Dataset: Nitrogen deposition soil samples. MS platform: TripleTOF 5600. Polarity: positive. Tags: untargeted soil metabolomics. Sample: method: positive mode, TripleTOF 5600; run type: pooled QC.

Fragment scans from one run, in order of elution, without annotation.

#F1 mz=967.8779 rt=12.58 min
667.613 100;
967.879 87;
949.865 19;
386.342 16;
403.368 13;
401.354 13;
384.326 13;
665.596 4;
668.621 3;
80.051 2

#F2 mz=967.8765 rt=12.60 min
667.613 100;
967.881 84;
949.868 19;
386.343 18;
384.327 15;
401.353 15;
403.368 14;
665.588 2;
668.623 1

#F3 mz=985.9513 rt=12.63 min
968.879 100;
668.617 71;
667.610 37;
950.868 16;
401.354 9;
386.340 8;
402.356 8;
403.368 7;
384.327 7;
666.600 5

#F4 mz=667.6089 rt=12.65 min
649.642 100;
386.349 20;
384.328 19;
667.616 17;
384.407 14;
403.366 10;
383.389 9;
631.644 8;
401.350 5;
105.071 5

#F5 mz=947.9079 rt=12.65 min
947.907 100;
647.640 85;
929.897 13;
383.398 5;
381.386 4;
645.637 2;
364.356 2;
645.609 1;
100.112 1;
663.622 1

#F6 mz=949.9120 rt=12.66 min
949.904 100;
649.648 41;
648.645 36;
931.903 14;
647.640 5;
384.396 3;
383.400 3;
647.658 3;
382.388 2;
667.618 2

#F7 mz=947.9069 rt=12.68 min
947.909 100;
647.645 81;
929.906 14;
383.401 7;
381.384 5;
645.630 2;
364.356 2;
366.375 2;
100.111 1

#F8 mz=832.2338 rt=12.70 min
832.244 100;
355.071 79;
281.051 25;
415.036 23;
221.083 19;
266.996 11;
207.032 10;
429.081 9;
429.104 7;
341.027 7

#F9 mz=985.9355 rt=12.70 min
968.886 100;
668.615 72;
667.612 36;
950.867 17;
666.606 14;
401.351 9;
402.359 9;
384.330 9;
386.341 7;
403.368 7

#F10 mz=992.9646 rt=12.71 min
947.914 100;
647.643 59;
929.894 10;
381.383 2;
929.944 2;
948.935 2;
645.633 2;
383.411 1;
364.368 1;
691.617 1

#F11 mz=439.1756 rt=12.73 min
354.141 100;
360.325 99;
276.235 92;
80.051 72;
318.278 51;
133.064 46;
163.075 34;
91.056 30;
107.050 27;
397.124 27

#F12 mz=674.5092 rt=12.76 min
639.582 100;
358.309 28;
657.580 25;
384.325 21;
401.360 19;
375.338 12;
674.508 8;
401.332 8;
657.608 5;
122.097 3
